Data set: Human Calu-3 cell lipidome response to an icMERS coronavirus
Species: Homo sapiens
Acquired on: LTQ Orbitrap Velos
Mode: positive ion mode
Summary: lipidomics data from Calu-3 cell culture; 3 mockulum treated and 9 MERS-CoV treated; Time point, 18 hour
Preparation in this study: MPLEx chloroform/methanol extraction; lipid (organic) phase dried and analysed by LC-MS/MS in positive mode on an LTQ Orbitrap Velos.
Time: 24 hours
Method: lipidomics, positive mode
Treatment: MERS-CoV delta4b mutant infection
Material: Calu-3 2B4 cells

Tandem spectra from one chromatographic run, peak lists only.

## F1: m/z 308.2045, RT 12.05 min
mz,intensity
207.1122,100
224.1392,61
266.9881,50
291.1936,50
291.2320,40
290.1734,26
224.9771,19
290.2103,14
182.8707,9
295.3655,9
229.9579,8
139.1444,8

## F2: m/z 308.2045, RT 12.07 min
mz,intensity
291.1708,100
290.2297,56
207.1490,18
224.1033,18
231.1883,12
252.1135,11
273.2052,9
267.0267,8
123.0878,7
248.2528,7
280.2895,5
262.3031,5
244.1970,5
198.1414,4
250.1479,4
187.1483,4
238.1550,4
263.2153,4
272.2063,4
255.2336,3
170.0154,3

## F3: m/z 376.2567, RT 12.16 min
mz,intensity
320.0888,100
293.1463,42
358.2261,29
292.2083,27
319.1185,27
302.2006,16
359.2014,15
318.3611,12
306.1643,8
294.2160,7
264.0959,6
321.1283,5
208.9213,4

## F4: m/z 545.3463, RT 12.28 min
mz,intensity
527.4501,100
487.1906,34
528.2861,30
460.3134,25
489.2272,20
485.3603,17
451.4049,14
457.3388,14
523.6127,14
502.5604,12
488.0154,12
444.0891,12
537.3124,12
177.2115,12
503.2558,11
461.3589,11
446.8042,10
425.3397,10
455.3853,10
325.1384,9
351.3199,9
512.4314,9
501.5171,8
360.3369,8
283.3419,8
400.3634,7
329.0566,7
281.3074,6
441.5027,6
218.9859,6
436.7644,6
410.3690,6
484.0883,6
509.4341,5
156.1666,5
211.1064,5

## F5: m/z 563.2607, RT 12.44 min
mz,intensity
545.4089,100
546.4112,95
503.3243,48
505.4199,38
478.1225,38
479.3244,35
527.5579,29
506.6125,27
264.2643,24
265.8203,21
507.4231,20
475.4037,19
318.3235,19
460.7523,17
487.2820,16
267.0450,13
483.5769,13
450.4723,11
519.3773,10
462.3597,10
380.3978,10
285.2146,9
491.5505,9
544.5306,9
501.7932,9
554.7872,9
351.4289,9
263.2656,8
221.1079,8
451.1953,8
470.5270,7
480.3052,7
275.2946,7
291.3077,7
535.4027,7
182.9248,7

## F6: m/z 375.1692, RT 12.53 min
mz,intensity
319.1082,100
263.0460,59
375.1707,44

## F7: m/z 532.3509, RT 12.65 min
mz,intensity
487.2888,100
431.1962,24
515.3630,12

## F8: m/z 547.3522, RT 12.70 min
mz,intensity
164.9199,100
547.3569,57
128.9532,45
375.1701,42
358.7351,34
186.8061,31
468.3499,30
390.4644,28

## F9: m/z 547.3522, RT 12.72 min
mz,intensity
487.2807,100
529.4009,46
530.3494,43
489.3643,16
392.2938,12
488.3341,12
417.3561,10
508.5529,10
471.4314,9
504.2958,8
431.3187,8
362.3008,8
249.9223,7
538.8640,7
405.2497,7
503.1903,7
490.9422,6
221.0584,5
435.3100,5
269.1752,5
448.3879,5
332.0282,4
475.2744,4
459.5025,4
271.1962,4
289.7580,4
164.8919,4
395.3482,4
449.3344,4
493.4683,4
505.3227,4
462.8080,4
259.0461,4
462.1952,4
453.3810,4
443.1229,4

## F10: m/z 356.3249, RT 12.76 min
mz,intensity
318.2389,100
234.1197,16
149.0585,10
233.1152,7
320.2433,6
128.9532,6
150.0620,5
339.1904,5
95.0851,5
109.1008,5
284.2247,4
168.1906,4
235.2001,3
264.0234,3
100.1108,3
353.2431,3
352.1423,3
298.7145,3

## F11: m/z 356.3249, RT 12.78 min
mz,intensity
318.3152,100
338.2802,52
234.0998,23
339.2242,22
233.1169,19
320.3156,13
284.2616,12
283.2605,11
310.2879,10
296.2679,8
255.1963,6
321.3912,5
268.1860,5
149.9909,5
256.2956,4
206.0895,4
319.3818,4
312.2974,4
238.2706,4
300.3191,4
347.6645,3
192.1917,3

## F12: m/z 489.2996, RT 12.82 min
mz,intensity
377.1764,100
376.1739,61
433.2392,18
320.1113,14
321.1136,13
375.1714,9
432.2341,5
319.1064,4

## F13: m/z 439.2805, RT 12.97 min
mz,intensity
421.3050,100
422.3414,14
411.3300,10
393.3652,9
379.2997,7
403.3142,7
351.2221,6
231.0157,5
383.2369,5
233.0734,3
375.3568,3
365.2527,3
211.1248,3
321.2582,3
395.3555,3

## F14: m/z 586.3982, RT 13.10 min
mz,intensity
569.4218,100
487.4253,75
526.2237,42
568.3965,29
195.0237,20
431.3460,15
387.2248,11
392.4240,10
544.3579,9
527.6014,8
486.7498,8
447.3694,8
523.3810,8
528.3963,7
473.4019,6
551.4787,6
307.1843,6
576.1064,5
526.9113,5
532.4594,5
236.7605,5
474.5613,5
504.3047,5
529.4028,5
570.8609,5
496.3165,5
550.1979,5
459.4539,5
543.5177,5
243.2479,4
545.3118,4
288.8515,4
340.3123,4
155.1579,4
516.2339,4
502.3929,4

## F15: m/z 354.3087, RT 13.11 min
mz,intensity
103.0748,100
318.2390,72
119.0698,5
163.1324,5

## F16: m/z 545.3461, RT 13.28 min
mz,intensity
527.4589,100
441.4289,71
301.0186,60
379.1789,52
528.3380,45
485.5200,44
342.0421,43
196.9991,39
353.0736,37
509.6517,37
442.4570,34
410.3611,31
256.2394,29
295.3195,28
387.1954,28
444.3718,24
341.4189,23
489.2463,23
141.0982,21
149.0791,20
175.1027,19
375.4425,19
401.2549,19
236.1216,18
276.1677,18
357.4185,18
325.1116,17
122.9989,16
355.7169,15
293.1191,14
311.2357,13
255.0889,13
234.2299,12
267.2463,11
487.4178,11
281.1075,11

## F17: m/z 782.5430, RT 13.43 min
mz,intensity
296.1694,100
764.4282,16
279.1688,13
726.4565,6
487.2654,6
278.3378,5
765.3350,5
723.5521,4
261.1958,4

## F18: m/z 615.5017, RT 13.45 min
mz,intensity
531.3258,100
318.2144,84
598.5186,24
597.4759,18
320.3453,14
334.2295,12
533.2990,9
599.5303,8
416.3186,8
319.3084,7
503.5954,6
555.4586,6
487.4535,6
128.0275,4
517.2957,4
543.7861,4
488.4103,4
475.5030,4
349.9243,4
580.6310,4
557.5179,4
321.1205,4
532.3976,3
558.4174,3
129.0956,3
541.4026,3
556.3580,3

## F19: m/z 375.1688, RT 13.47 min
mz,intensity
319.1082,100
375.1707,60
263.0459,46

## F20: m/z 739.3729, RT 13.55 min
mz,intensity
545.4233,100
721.5656,50
679.5031,26
681.4229,23
695.4634,19
253.1386,18
531.4312,17
532.3566,15
722.3812,13
704.4863,12
720.3926,11
710.5391,11
468.9854,11
617.3503,10
698.1079,9
293.0969,9
638.5106,8
641.5811,8
251.7733,8
442.2346,8
655.1279,7
682.3717,7
437.1168,7
389.0133,7
581.5334,6
548.5347,6
624.1831,6
653.4100,6
411.3018,6
509.3379,5
662.3847,5
705.3567,5
715.2770,5
510.4338,5
712.3855,5
487.3574,5

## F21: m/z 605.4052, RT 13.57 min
mz,intensity
547.3450,100
546.4185,22
509.4405,5
587.4692,4

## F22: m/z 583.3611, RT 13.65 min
mz,intensity
525.3691,100
566.5621,89
565.5494,68
376.4057,31
548.6741,31
523.4265,29
549.5841,24
384.2506,18
495.3979,16
543.3806,12
547.3310,12
498.1791,11
453.4496,11
442.7669,11
411.1616,11
567.3481,9
482.5081,9
507.5045,9
271.2088,9
521.4658,8
374.9189,8
448.1086,8
251.7240,8
353.2902,7
405.3529,6
385.2218,6
287.1824,6
486.7627,6
464.0811,6
540.4174,6
307.3147,6
303.2896,6
526.2806,6
417.4011,6
511.3465,6
311.3163,6

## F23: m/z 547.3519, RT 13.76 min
mz,intensity
487.2583,100
538.5924,46
529.3697,35
530.4240,33
488.4206,8
470.9600,8
362.3499,7
476.0945,7
503.4034,7
489.5179,7
479.8665,5
250.0731,4
500.5404,4
392.2525,4
539.5957,4
397.6989,4
535.2547,4
389.4122,4
431.3029,3
369.1779,3

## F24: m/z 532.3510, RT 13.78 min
mz,intensity
432.2362,100
376.1742,99
375.1708,52
488.2985,39
431.2328,25
195.0026,4
487.2968,3

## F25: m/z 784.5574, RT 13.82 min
mz,intensity
767.6257,100
766.6973,98
297.3373,67
585.4594,61
298.3035,50
724.7021,47
296.2767,41
725.6111,40
280.2517,37
740.4179,34
487.2571,32
577.6274,19
697.5696,18
723.9513,17
578.6691,15
693.6079,14
320.3314,12
513.4307,12
741.6765,12
776.2762,12
208.0405,11
749.5199,11
728.5202,10
599.6414,10
686.6055,10
721.3995,9
517.8984,9
743.4744,9
722.4506,9
267.2469,9
398.1344,9
679.5652,8
736.4426,8
503.1205,8
531.3885,7
643.5455,7

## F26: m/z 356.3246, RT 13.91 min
mz,intensity
338.3919,100
320.3616,22
284.2821,18
318.3056,15
313.2068,12
233.1811,11
339.2769,11
310.3564,11
234.1012,10
254.9558,9
340.2556,7
298.2260,6
297.2241,6
268.2157,5
217.2468,4
269.0594,4
296.2306,3
260.2008,3
314.2347,3
327.1985,3
283.1758,3
244.1352,3

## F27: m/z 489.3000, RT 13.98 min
mz,intensity
377.1767,100
376.1740,67
433.2393,44
375.1697,10
432.2361,10
321.1152,7
320.1106,7

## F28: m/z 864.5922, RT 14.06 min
mz,intensity
679.6112,100
763.6706,85
847.7257,68
531.4503,55
777.8512,54
805.1703,49
846.9051,48
778.5634,46
780.1850,41
821.0222,38
806.5382,36
829.6634,36
724.0220,30
649.3552,25
758.9812,23
657.6616,22
843.0099,22
779.2830,22
717.6307,21
688.2319,20
828.7962,19
760.7059,19
320.1684,18
745.7003,18
278.1497,16
764.8080,16
465.2521,15
595.6194,15
837.7832,14
766.3568,14
785.8138,13
377.3036,13
591.6434,13
580.4855,12
817.7877,12
833.9286,12

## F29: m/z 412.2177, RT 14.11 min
mz,intensity
355.1489,100
356.1568,79
412.2191,76
313.1513,20
369.2132,5
257.0889,4

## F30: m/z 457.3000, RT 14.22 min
mz,intensity
399.2342,100
439.2593,23
440.3259,8
421.3940,7
337.2421,5
411.3980,5
397.2975,5
156.0710,4
373.2987,4
157.0882,4
369.3770,3
413.2682,3

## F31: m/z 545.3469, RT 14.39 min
mz,intensity
527.5098,100
484.3203,52
266.1119,36
485.5350,27
528.4202,25
509.2447,23
487.5061,22
460.1451,19
463.3640,16
451.3708,16
461.0788,15
526.7706,13
501.1281,13
351.3207,11
489.4463,10
529.2540,10
359.4193,9
410.2267,9
375.2334,8
207.9787,8
446.3320,8
499.5928,8
425.1958,7
404.9008,7
469.4860,7
510.3709,6
427.6841,6
483.4674,6
464.2938,6
159.0206,6
457.3510,5
197.9781,5
316.2322,5
353.2298,5
415.3946,5
276.1099,5

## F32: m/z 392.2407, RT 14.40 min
mz,intensity
392.2434,100
308.1854,50
307.1830,27
306.1792,8
374.2466,2
364.2418,2
302.1918,2
241.2683,2
350.3522,2
258.9841,2
261.1878,2
138.9124,2
276.9033,2

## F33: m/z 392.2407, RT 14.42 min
mz,intensity
307.1865,100
374.2637,98
308.1757,92
306.1651,29
290.1698,18
309.1467,12
289.1711,8
364.2453,5
363.2715,5

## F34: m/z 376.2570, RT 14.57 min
mz,intensity
320.1212,100
358.2813,51
319.1295,31
293.1584,30
302.2726,18
359.3203,17
303.3191,8
321.2689,8
292.2791,5
275.0747,4
291.1092,4
262.2168,4
294.1947,3
316.2309,3

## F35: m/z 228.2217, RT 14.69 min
mz,intensity
211.1403,100
193.1349,39
210.1234,14
192.1087,7
191.1605,6

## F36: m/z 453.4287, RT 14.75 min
mz,intensity
227.1149,100
228.1268,58
226.1288,48
435.2625,27
436.3119,13
393.2210,9
312.2736,7
417.2451,5
395.2893,4
210.0406,4
372.1197,4
321.2255,4
365.2672,3

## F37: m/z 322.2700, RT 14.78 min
mz,intensity
305.2258,100
304.3151,71
224.1857,13
287.2443,12
207.0638,12
303.3545,12
294.2449,9
276.2144,8
262.2164,7
264.2013,6
313.7716,5
279.8271,5
277.2540,5
198.1442,4
210.2305,4
196.1094,4
220.1780,4
269.1691,4
263.2180,4
266.2047,4
249.1579,3
286.2072,3
238.2045,3
184.1314,3

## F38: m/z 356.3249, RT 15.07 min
mz,intensity
320.2551,100
271.1824,9
227.1268,6

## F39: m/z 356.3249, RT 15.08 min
mz,intensity
320.3172,100
339.3442,20
338.3563,17
227.0423,17
271.2159,7
318.3498,4
296.3181,4
300.1811,4

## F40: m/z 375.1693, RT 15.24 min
mz,intensity
319.1081,100
375.1705,71
263.0458,36
255.2307,4
